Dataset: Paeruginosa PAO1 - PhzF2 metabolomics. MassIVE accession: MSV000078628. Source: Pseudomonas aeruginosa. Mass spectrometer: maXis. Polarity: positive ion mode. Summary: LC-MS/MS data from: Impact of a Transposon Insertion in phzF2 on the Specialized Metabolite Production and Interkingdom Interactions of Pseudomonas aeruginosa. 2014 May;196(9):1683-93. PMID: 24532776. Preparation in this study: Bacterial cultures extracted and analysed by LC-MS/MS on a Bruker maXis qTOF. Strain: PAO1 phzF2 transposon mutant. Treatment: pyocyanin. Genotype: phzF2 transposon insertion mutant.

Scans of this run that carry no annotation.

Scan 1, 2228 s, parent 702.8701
498.899 9
430.918 12
363.934 4
362.926 21
295.938 6
294.981 4
294.937 27
228.956 3
227.952 3
226.951 100
175.096 5
158.963 16

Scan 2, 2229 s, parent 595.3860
595.380 100
393.211 8
352.897 7
327.230 9
320.856 8
298.252 8
270.172 8
226.950 8
184.894 7
149.042 9
108.085 8

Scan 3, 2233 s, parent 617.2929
552.294 3
551.319 5
550.303 23
549.298 61
467.246 5
449.068 5
387.240 4
381.176 4
380.172 36
379.226 5
379.171 100
377.227 5
233.116 4
229.138 5
223.071 5
203.064 5
138.054 5

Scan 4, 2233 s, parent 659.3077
659.309 100
607.410 8
595.371 7
549.290 10
399.175 6
385.231 6
379.171 10
362.944 6
226.947 15
201.111 8
200.950 6
177.090 7
171.026 8

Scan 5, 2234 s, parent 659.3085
659.303 100
657.370 6
595.375 7
549.317 6
525.300 6
453.191 8
399.175 5
380.351 6
380.159 7
379.909 7
379.172 11
226.949 6
200.954 8
177.093 12
158.963 6
147.077 7
133.093 7

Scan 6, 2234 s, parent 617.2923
615.362 4
551.315 6
550.302 15
549.304 37
467.224 7
441.307 4
386.233 6
385.222 3
381.181 15
380.174 18
379.172 100
255.233 4
242.926 4
233.112 3
171.147 5
149.010 5

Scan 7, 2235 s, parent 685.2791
683.441 5
589.284 7
551.312 11
550.304 27
549.301 54
536.225 4
535.228 11
468.239 7
467.232 10
425.231 5
385.229 19
381.164 6
380.176 31
379.170 100
321.255 6
311.132 6
291.210 6
217.092 7
133.835 8

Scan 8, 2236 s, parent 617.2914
551.297 6
550.307 25
549.302 43
547.847 4
481.262 3
467.284 4
467.236 7
398.184 5
397.183 4
385.221 3
380.171 32
380.118 3
379.171 100
346.250 4
333.951 4
233.103 3
226.948 3
225.116 4
217.081 3
215.100 4
149.027 4
122.035 4

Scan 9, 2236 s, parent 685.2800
683.503 9
571.272 8
551.314 11
550.306 28
549.300 100
537.241 8
535.220 12
481.245 8
468.244 13
467.240 33
442.185 8
402.377 9
386.237 7
385.235 18
382.179 9
380.175 28
379.169 100
378.809 8
353.274 9
229.138 8
227.957 8
224.169 11
215.099 13
186.077 8
158.968 10
138.052 9
138.005 9
135.006 8

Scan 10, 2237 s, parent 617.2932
571.274 4
552.305 3
551.314 3
550.309 20
549.298 42
467.233 6
403.247 4
391.312 5
385.231 6
381.181 8
380.173 16
379.246 4
379.171 100
345.225 4
255.929 4
233.120 4
226.949 4
215.099 4
149.019 6

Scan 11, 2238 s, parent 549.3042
549.307 4
547.386 2
481.265 1
479.336 1
413.267 1
397.180 2
382.173 2
381.178 3
380.251 1
380.174 19
379.171 100
351.142 2
346.227 1
339.321 1
326.303 1
318.892 1
293.149 1
291.237 1
277.166 1
254.903 1
234.114 2
233.116 5
215.101 5
177.088 1
149.018 3
140.082 1
139.035 1
104.993 4

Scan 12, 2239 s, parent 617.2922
615.307 4
551.303 3
550.300 23
549.299 38
516.281 5
481.270 3
467.233 7
391.294 4
385.232 4
381.185 5
380.174 15
379.170 100
346.244 3
345.249 3
320.236 4
233.110 5
226.957 3
215.095 4
138.054 5
133.083 4

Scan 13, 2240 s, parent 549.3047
549.300 6
481.264 2
461.346 2
399.181 2
383.934 2
381.178 4
380.175 22
379.171 100
379.002 2
378.743 2
345.238 4
292.258 2
291.235 3
233.114 5
226.955 2
215.101 4
212.065 2
211.059 2
210.046 2
209.053 2
193.049 2
181.099 2
177.110 2
149.018 5
137.009 2
133.086 2
121.061 2
104.990 2

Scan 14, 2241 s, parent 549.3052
549.310 3
547.376 3
481.252 6
397.184 2
392.160 2
385.241 2
381.178 4
380.173 22
379.172 100
345.237 4
342.210 2
293.154 5
275.114 2
261.134 2
247.206 2
245.150 2
234.113 2
233.115 4
215.099 5
211.056 3
209.046 4
193.122 2
178.111 2
165.091 2
149.017 4
147.002 3
133.088 2
104.993 5

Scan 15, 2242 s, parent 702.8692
498.898 3
439.225 5
431.928 5
430.912 16
395.166 4
379.172 4
363.931 4
362.924 18
295.946 4
294.941 43
243.950 7
231.099 4
226.951 100
158.964 29

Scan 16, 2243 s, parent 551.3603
551.355 100
549.369 3
549.316 5
482.264 4
399.268 5
385.213 5
381.166 10
380.172 23
379.171 62
378.955 5
351.143 4
346.243 4
345.239 10
264.930 5
233.115 4
226.955 4
216.100 9
211.050 5
145.838 6

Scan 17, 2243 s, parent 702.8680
651.160 3
498.909 3
430.917 13
362.928 18
296.942 4
294.941 17
266.288 4
264.923 4
256.958 3
230.923 3
227.955 6
226.951 100
183.116 3
159.968 5
158.965 15

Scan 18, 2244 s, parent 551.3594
551.356 100
505.257 4
408.209 4
381.173 5
380.166 7
379.170 41
351.136 8
347.241 4
346.233 4
345.238 9
312.898 4
294.152 4
233.125 8
215.107 5
200.957 6
193.055 4

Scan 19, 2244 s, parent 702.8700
566.901 2
502.873 3
498.906 6
497.288 3
439.299 3
432.884 4
430.915 11
363.930 2
362.970 4
362.926 17
362.225 3
296.935 3
294.941 11
243.161 4
227.955 6
226.951 100
200.956 3
158.964 23

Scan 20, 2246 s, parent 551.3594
551.355 100
481.267 6
462.342 6
380.175 8
379.173 28
352.144 10
351.133 10
345.238 5
321.150 7
291.206 7
279.288 7
275.123 9
233.110 6
226.949 8
214.988 7
211.040 6
209.053 7
205.078 7
158.962 7

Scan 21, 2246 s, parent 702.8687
566.894 5
503.247 4
498.897 4
431.929 4
430.913 16
383.248 5
363.934 7
362.926 25
294.935 20
283.256 4
264.923 4
227.955 4
226.951 100
161.017 5
158.963 23
90.976 4

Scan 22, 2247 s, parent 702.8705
634.862 3
566.896 3
431.917 3
430.914 7
367.142 4
362.931 26
294.940 16
227.983 5
227.955 10
226.952 100
177.094 4
158.964 19
90.976 4

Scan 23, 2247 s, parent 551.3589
551.358 100
549.370 7
481.318 8
481.264 5
462.320 7
380.173 9
379.167 6
352.139 8
351.141 5
347.249 7
344.760 7
231.897 7
226.954 7
194.051 8
170.094 7

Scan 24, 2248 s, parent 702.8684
659.307 4
566.898 5
533.394 4
501.897 4
498.896 5
432.876 4
430.911 14
363.929 4
362.924 32
356.067 4
299.070 3
294.938 26
245.150 4
244.919 4
228.959 5
227.957 8
226.952 100
207.993 5
158.965 16
129.989 4
90.979 4

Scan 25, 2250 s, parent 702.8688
680.610 4
432.926 3
430.911 7
366.906 3
364.932 4
363.940 2
362.928 23
295.945 5
294.939 14
229.084 3
227.960 5
226.952 100
158.963 16
130.095 2

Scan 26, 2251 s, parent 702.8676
637.709 3
592.824 3
566.884 2
498.899 2
431.927 3
430.918 6
364.273 3
363.965 3
363.931 3
362.980 3
362.927 22
336.931 3
331.221 3
296.997 5
295.949 2
294.940 16
270.985 3
231.934 3
228.951 2
227.958 3
226.953 100
226.869 3
158.964 16

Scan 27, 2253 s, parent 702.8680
575.503 4
566.900 3
498.918 8
440.239 4
430.915 15
362.929 30
294.938 22
294.835 4
228.955 4
227.951 8
226.952 100
200.960 3
184.073 4
158.966 19
106.948 4

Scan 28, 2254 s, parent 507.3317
507.329 100
429.317 3
422.223 3
332.263 4
259.113 2
231.113 4
158.965 4

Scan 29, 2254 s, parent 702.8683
659.313 3
566.878 3
498.890 4
431.917 3
430.914 7
363.934 3
362.927 27
346.242 3
295.097 3
294.938 32
227.955 5
227.199 6
226.951 100
158.963 23
130.098 4
124.081 5
99.084 4

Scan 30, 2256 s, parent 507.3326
507.328 100
505.303 3
504.359 3
438.241 5
437.249 5
422.220 4
337.157 3
337.113 3
142.064 3
135.001 3
90.978 4

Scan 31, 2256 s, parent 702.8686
571.018 6
566.890 9
501.301 6
498.901 11
445.117 7
431.914 10
430.914 64
372.112 6
364.923 5
363.927 6
362.927 46
355.063 7
354.266 6
294.942 39
228.961 6
227.955 10
226.952 100
158.963 26
130.096 7
90.978 7

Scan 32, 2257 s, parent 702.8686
634.883 5
566.881 15
498.899 16
448.260 7
432.971 8
432.920 5
431.919 10
430.914 56
380.273 6
364.928 13
362.927 100
345.244 7
341.258 7
294.937 31
265.970 7
227.953 9
226.951 83
184.073 7
159.035 6
158.970 5
136.008 7
130.098 8
90.972 7

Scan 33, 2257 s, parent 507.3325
507.328 100
437.242 9
227.195 4
226.955 4
194.026 4
133.083 5
127.034 3

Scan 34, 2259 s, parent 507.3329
507.329 100
439.226 7
438.238 6
437.231 4
421.224 6
382.209 7
262.124 6
243.043 6
188.068 6
175.101 9
138.058 6

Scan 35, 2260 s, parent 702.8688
566.867 3
498.876 2
431.914 3
430.914 12
425.109 4
363.933 3
362.925 19
294.937 20
228.957 6
227.955 8
226.951 100
177.112 4
161.025 3
159.969 7
158.965 16
142.099 4
90.976 6

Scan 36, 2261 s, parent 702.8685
602.052 4
498.895 5
430.919 7
371.088 4
362.927 24
296.995 3
294.940 31
292.922 3
228.959 4
227.955 6
226.952 100
192.109 3
187.177 4
161.020 3
158.964 23
137.053 3
90.978 4
79.886 3

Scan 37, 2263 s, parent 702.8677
590.249 4
480.224 4
431.923 4
430.913 14
401.252 4
363.933 3
362.926 23
296.945 4
294.936 23
265.166 4
227.955 10
226.951 100
207.993 4
207.176 4
205.081 5
158.961 22
134.999 4
131.070 5

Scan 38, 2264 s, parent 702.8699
571.896 3
498.900 2
491.337 4
431.916 3
430.915 12
401.132 4
366.171 3
363.925 2
362.925 17
329.243 3
301.216 3
295.938 7
294.938 18
288.201 4
228.950 4
227.955 14
226.951 100
164.123 3
163.077 3
158.963 22

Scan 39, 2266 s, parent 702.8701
509.408 4
499.903 3
498.895 3
432.926 3
430.908 13
391.128 4
384.986 4
363.923 3
362.927 38
319.229 4
294.939 19
227.953 5
226.950 100
216.164 4
174.938 4
158.964 24
109.933 4
99.851 4
90.978 4

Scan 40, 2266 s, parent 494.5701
494.567 100
492.287 3
363.171 4
315.149 5
226.953 12
221.920 4
194.117 4
158.964 10
145.108 5
90.974 4

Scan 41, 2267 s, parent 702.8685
566.886 2
521.075 3
500.899 3
430.915 6
364.937 3
363.940 3
362.925 33
338.094 3
294.938 19
242.925 5
228.953 8
227.954 8
226.951 100
210.163 3
193.157 4
177.054 4
158.964 13
157.117 3

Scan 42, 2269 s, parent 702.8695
570.303 3
498.902 7
430.911 11
363.930 3
362.925 26
345.237 2
294.938 17
228.954 4
227.957 8
227.194 4
226.951 100
158.963 26

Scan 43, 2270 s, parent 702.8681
564.497 3
498.910 8
497.124 4
477.287 3
437.180 3
435.220 3
432.915 2
430.918 8
363.931 3
362.925 28
345.228 3
296.989 3
296.948 3
294.938 10
270.136 3
228.959 2
227.954 4
226.951 100
158.963 30

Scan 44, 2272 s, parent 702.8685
634.888 6
566.883 3
498.908 5
434.888 3
431.008 4
430.918 19
423.163 4
364.920 4
363.931 4
363.418 3
362.927 20
297.270 4
294.941 19
228.956 4
227.955 6
227.000 4
226.951 100
158.962 22
145.101 4

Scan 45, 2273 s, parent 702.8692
659.308 3
500.949 3
498.896 3
430.915 8
363.931 2
363.107 3
362.924 17
294.940 13
228.970 3
227.953 4
226.952 100
184.065 3
158.964 19
150.975 3

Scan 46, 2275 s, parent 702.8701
634.869 4
431.920 4
430.915 14
392.227 3
363.930 3
362.927 23
295.941 5
294.940 15
228.961 6
227.953 3
226.952 100
173.131 4
159.967 3
158.962 21
150.980 3
133.093 3
90.980 3

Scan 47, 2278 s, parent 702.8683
498.914 2
431.926 3
430.913 6
400.237 3
363.934 5
362.967 3
362.925 21
337.101 5
295.939 3
294.939 18
294.122 3
242.926 3
227.956 10
226.952 100
179.057 3
177.115 3
158.964 21
90.991 3

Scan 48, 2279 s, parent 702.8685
498.903 4
494.911 3
434.915 3
430.916 15
363.923 2
362.927 28
294.940 20
228.956 2
227.953 6
226.952 100
159.966 2
158.962 13

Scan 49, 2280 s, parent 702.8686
634.633 3
503.324 3
498.904 3
430.911 10
381.208 3
362.927 16
362.865 3
356.161 3
356.068 3
347.983 3
335.963 3
294.941 15
254.011 3
228.957 2
227.957 5
226.951 100
164.161 3
158.963 17
106.947 3

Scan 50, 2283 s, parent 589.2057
587.535 1
587.417 2
524.773 2
524.213 1
523.289 2
523.220 8
522.598 2
522.215 35
521.215 100
401.929 2
399.175 3
385.220 2
377.191 2
322.774 2
318.920 2
310.287 2
291.230 2
266.956 2
259.165 2
226.949 3
178.103 2
177.089 13
158.963 2

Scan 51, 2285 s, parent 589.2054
524.223 3
523.214 5
522.216 34
521.507 2
521.400 3
521.214 100
411.360 3
400.175 2
399.171 2
378.227 2
345.125 2
226.948 4
198.954 2
178.092 2
177.090 17
163.077 2
135.008 2
105.031 2
